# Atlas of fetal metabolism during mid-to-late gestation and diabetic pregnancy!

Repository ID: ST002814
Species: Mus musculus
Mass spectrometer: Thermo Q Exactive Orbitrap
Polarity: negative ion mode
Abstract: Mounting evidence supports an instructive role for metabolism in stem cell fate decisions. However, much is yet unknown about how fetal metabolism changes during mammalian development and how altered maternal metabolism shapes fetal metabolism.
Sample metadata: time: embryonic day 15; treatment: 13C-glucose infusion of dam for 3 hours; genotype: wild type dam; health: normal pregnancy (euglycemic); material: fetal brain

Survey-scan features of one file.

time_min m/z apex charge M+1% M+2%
9.52 182.956 7.8e4 - - -
9.52 282.020 7.0e4 2 45 -
9.52 293.969 4.8e4 - - -
9.52 206.982 3.5e4 - - -
9.52 207.094 3.0e4 - - -
9.52 207.006 2.5e4 - - -
9.52 665.213 2.3e4 - - -
9.52 94.969 2.1e4 - - -
9.52 364.957 2.0e4 - - -
9.52 96.983 1.8e4 - - -
9.52 130.041 1.7e4 - - -
9.52 123.901 1.5e4 - - -
9.57 603.964 1.9e5 1 12 -
9.57 152.001 1.8e5 - - -
9.57 523.056 1.6e5 - - -
9.57 500.971 1.1e5 - - -
9.57 609.087 9.2e4 - - -
9.57 252.490 8.1e4 - - -
9.57 707.064 7.4e4 - - -
9.57 135.046 6.9e4 - - -
9.57 625.934 6.4e4 - - -
9.57 723.912 4.7e4 - - -
9.57 135.034 3.8e4 - - -
9.57 505.948 3.8e4 - - -
9.57 701.941 3.4e4 - - -
9.57 641.911 3.0e4 - - -
9.57 139.014 2.4e4 - - -
9.57 545.967 2.4e4 - - -
9.57 528.179 2.3e4 - - -
9.57 805.040 2.2e4 - - -
9.57 583.964 2.0e4 - - -
9.57 135.007 1.9e4 - - -
9.57 428.027 1.8e4 - - -
9.57 103.014 1.6e4 - - -
9.57 104.034 1.6e4 - - -
9.57 310.988 1.5e4 - - -
9.57 308.081 1.4e4 - - -
9.57 122.032 1.4e4 - - -
9.57 525.052 1.3e4 - - -
9.63 460.027 1.8e5 - - -
9.63 180.521 1.1e5 - - -
9.63 272.000 8.7e4 - - -
9.63 264.473 7.9e4 - - -
9.63 135.011 7.6e4 - - -
9.63 465.149 6.0e4 - - -
9.63 135.070 5.7e4 - - -
9.63 536.068 5.2e4 - - -
9.63 543.933 4.6e4 - - -
9.63 510.001 4.6e4 - - -
9.63 308.978 4.0e4 - - -
9.63 516.972 3.7e4 - - -
9.63 511.004 3.2e4 - - -
9.63 558.003 3.0e4 - - -
9.63 565.958 2.8e4 - - -
9.63 869.045 2.6e4 - - -
9.63 480.971 2.4e4 - - -
9.63 284.978 2.3e4 - - -
9.63 570.962 2.1e4 - - -
9.63 275.010 1.9e4 - - -
9.63 79.956 1.7e4 - - -
9.63 445.007 1.6e4 - - -
9.68 175.035 2.4e5 - - -
9.68 132.029 1.1e5 - - -
9.68 176.038 1.0e5 - - -
9.68 338.988 9.7e4 - - -
9.68 317.098 8.3e4 - - -
9.68 625.945 5.7e4 - - -
9.68 384.032 5.6e4 - - -
9.68 177.042 5.2e4 - - -
9.68 415.075 4.7e4 - - -
9.68 416.965 4.0e4 - - -
9.68 388.965 2.4e4 - - -
9.68 549.937 2.4e4 - - -
9.68 506.107 2.3e4 - - -
9.68 276.980 2.3e4 - - -
9.68 645.921 1.9e4 - - -
9.68 212.036 1.7e4 - - -
9.68 241.217 1.6e4 - - -
9.68 115.049 1.6e4 - - -
9.74 262.032 2.4e5 - - -
9.74 265.042 1.9e5 - - -
9.74 339.035 1.2e5 - - -
9.74 263.035 9.6e4 - - -
9.74 183.028 8.8e4 - - -
9.74 264.039 6.1e4 - - -
9.74 254.991 5.1e4 - - -
9.74 336.999 3.0e4 - - -
9.74 344.159 2.9e4 - - -
9.74 467.043 2.8e4 - - -
9.74 742.068 2.2e4 - - -
9.74 281.004 1.8e4 - - -
9.74 282.029 1.8e4 - - -
9.74 437.012 1.5e4 - - -
9.74 126.030 1.3e4 - - -
9.79 500.082 7.7e4 1 36 -
9.79 545.101 6.6e4 - - -
9.79 373.099 4.3e4 - - -
9.79 296.007 4.1e4 - - -
9.79 378.981 3.3e4 - - -
9.79 230.996 2.4e4 - - -
9.79 260.124 2.3e4 - - -
9.79 160.961 2.3e4 - - -
9.79 458.994 1.5e4 - - -
9.79 341.108 1.4e4 - - -
9.79 157.061 1.3e4 - - -
9.85 563.112 2.4e5 1 34 23
9.85 511.104 1.2e5 - - -
9.85 566.122 3.8e4 - - -
9.85 361.018 3.4e4 - - -
9.85 407.052 3.1e4 - - -
9.85 275.088 2.9e4 - - -
9.85 567.127 2.5e4 - - -
9.85 184.953 2.2e4 - - -
9.85 182.944 2.0e4 - - -
9.85 460.179 1.9e4 - - -
9.85 428.164 1.6e4 - - -
9.90 489.075 2.0e5 1 20 12
9.90 443.016 1.6e5 1 17 22
9.90 423.042 1.4e5 - - -
9.90 182.935 1.1e5 - - -
9.90 495.109 1.1e5 1 16 -
9.90 182.988 9.5e4 - - -
9.90 182.955 7.4e4 - - -
9.90 545.149 7.2e4 - - -
9.90 406.182 6.5e4 - - -
9.90 479.037 6.3e4 - - -
9.90 513.120 4.7e4 - - -
9.90 294.028 4.2e4 - - -
9.90 274.140 3.9e4 - - -
9.90 492.085 3.8e4 - - -
9.90 444.102 3.8e4 - - -
9.90 200.055 3.2e4 - - -
9.90 349.053 3.1e4 - - -
9.90 475.085 3.1e4 - - -
9.90 75.771 3.0e4 - - -
9.90 130.533 2.7e4 - - -
9.90 129.042 2.5e4 - - -
9.90 459.065 2.4e4 - - -
9.90 155.044 1.9e4 - - -
9.90 408.089 1.8e4 - - -
9.90 143.034 1.5e4 - - -
9.96 402.010 2.4e5 1 14 -
9.96 184.984 1.8e5 1 13 7
9.96 263.041 5.5e4 - - -
9.96 521.019 5.5e4 - - -
9.96 303.223 5.0e4 - - -
9.96 347.047 4.8e4 - - -
9.96 187.995 3.6e4 - - -
9.96 118.997 3.4e4 - - -
9.96 341.029 2.8e4 - - -
9.96 325.052 2.5e4 - - -
9.96 149.008 2.4e4 - - -
9.96 381.060 2.1e4 - - -
9.96 316.033 2.1e4 - - -
9.96 543.000 2.0e4 - - -
9.96 643.116 1.7e4 - - -
9.96 393.078 1.4e4 - - -
9.96 443.097 1.4e4 - - -
9.96 137.026 1.4e4 - - -
10.01 288.083 1.2e5 - - -
10.01 194.905 1.1e5 - - -
10.01 116.927 8.7e4 - - -
10.01 201.135 8.3e4 - - -
10.01 303.097 4.1e4 - - -
10.01 105.935 3.8e4 - - -
10.01 180.951 3.7e4 - - -
10.01 272.883 2.2e4 - - -
10.01 336.887 1.8e4 - - -
10.01 220.899 1.7e4 - - -
10.01 276.895 1.7e4 - - -
10.01 262.962 1.5e4 - - -
10.01 358.886 1.4e4 - - -
10.07 118.950 1.1e5 - - -
10.07 271.057 8.7e4 - - -
10.07 168.980 8.4e4 - - -
10.07 252.924 6.6e4 - - -
10.07 136.961 5.1e4 - - -
10.07 338.066 5.1e4 - - -
10.07 387.044 5.1e4 - - -
10.07 152.926 4.9e4 - - -
10.07 184.968 4.8e4 - - -
10.07 196.928 3.0e4 - - -
10.07 195.007 2.6e4 - - -
10.07 184.935 2.6e4 - - -
10.07 238.910 2.3e4 - - -
10.07 172.024 2.2e4 - - -
10.07 254.875 1.6e4 - - -
10.07 380.015 1.3e4 - - -
10.13 535.083 1.5e5 2 44 -
10.13 744.083 8.2e4 1 30 -
10.13 371.537 4.8e4 - - -
10.13 184.060 2.5e4 - - -
10.13 307.151 1.6e4 - - -
10.13 278.920 1.5e4 - - -
10.18 318.093 8.1e4 - - -
10.18 667.063 6.7e4 1 44 44
10.18 205.034 3.6e4 - - -
10.18 682.111 2.4e4 - - -
10.18 140.070 2.2e4 - - -
10.18 182.946 2.1e4 - - -
